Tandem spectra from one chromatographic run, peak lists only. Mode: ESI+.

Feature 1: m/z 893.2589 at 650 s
223.0641 190
239.0951 168
299.0613 259
355.0710 999
356.0703 331
357.0705 171
359.0302 305
371.1008 263
429.0888 211
430.0909 107

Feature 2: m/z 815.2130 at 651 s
149.0457 157
221.0854 233
225.0439 240
239.0958 360
281.0532 152
299.0618 579
300.0630 215
355.0708 999
356.0730 294
359.0276 262

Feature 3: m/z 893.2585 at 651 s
223.0646 160
239.0958 120
281.0499 113
299.0625 284
355.0711 999
356.0706 308
357.0704 214
359.0291 260
371.1026 276
429.0886 231

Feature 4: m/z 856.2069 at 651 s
299.0618 227
301.0604 155
355.0706 450
356.0719 406
357.0684 556
358.0690 233
360.0299 164
361.0274 181
373.1007 187
856.2067 999

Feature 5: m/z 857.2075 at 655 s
299.0607 152
301.0583 138
355.0689 163
356.0711 160
357.0679 549
358.0729 231
359.0253 148
362.0290 154
855.2049 999
857.2014 835

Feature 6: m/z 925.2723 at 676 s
223.0634 176
299.0629 278
355.0702 999
356.0708 321
357.0691 229
359.0293 270
371.1006 457
372.1020 185
429.0892 322
445.1189 146

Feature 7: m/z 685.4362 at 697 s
685.4354 999

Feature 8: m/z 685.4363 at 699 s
685.4363 999

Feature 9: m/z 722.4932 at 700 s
495.2669 83
496.2695 41
551.3268 104
552.3326 33
607.3930 80
608.3965 40
663.4507 49
664.4542 26
685.4364 999
686.4416 246

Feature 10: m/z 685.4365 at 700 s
685.4366 999

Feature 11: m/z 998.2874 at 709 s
281.0543 132
285.0116 178
299.0629 240
355.0704 999
356.0723 226
359.0287 317
371.1032 629
429.0910 294
430.0890 130
445.1162 192

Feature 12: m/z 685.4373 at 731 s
90.9758 93
158.9644 123
184.9816 51
205.0452 58
216.9181 54
226.9585 71
363.1797 46
683.6006 41
683.6311 63
685.4340 999

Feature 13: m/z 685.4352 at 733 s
107.9663 41
123.0409 38
158.9650 41
184.9784 47
226.9495 44
237.1068 48
243.9436 46
267.1136 38
683.4370 53
685.4380 999

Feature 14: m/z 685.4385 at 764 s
128.9514 51
135.0002 76
158.9634 190
181.0843 68
216.9220 105
226.9524 107
273.1121 55
309.1281 65
327.1797 59
685.4374 999

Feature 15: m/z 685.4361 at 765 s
123.0422 114
135.0047 70
156.9904 107
158.9668 169
216.9236 165
226.9572 79
421.1619 52
683.3213 53
683.6006 52
685.4402 999

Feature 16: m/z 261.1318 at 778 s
148.0874 80
161.0957 98
189.0931 59
206.1184 63
207.1249 46
228.8948 43
259.1198 45
261.1317 999

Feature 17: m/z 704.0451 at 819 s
500.7241 37
567.7569 42
644.0109 999
645.0101 156

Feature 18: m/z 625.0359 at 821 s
393.9714 24
455.9885 22
475.9954 23
477.9893 48
540.0062 113
558.0173 36
622.0286 999
623.0315 195

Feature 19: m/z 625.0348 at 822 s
393.9713 31
455.9885 27
475.9935 30
477.9898 53
540.0064 133
558.0178 51
622.0289 999
623.0321 198

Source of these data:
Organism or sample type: Homo sapiens
Instrument: maXis
Clinical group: HIV-, Current MDD
Material: blood plasma
Data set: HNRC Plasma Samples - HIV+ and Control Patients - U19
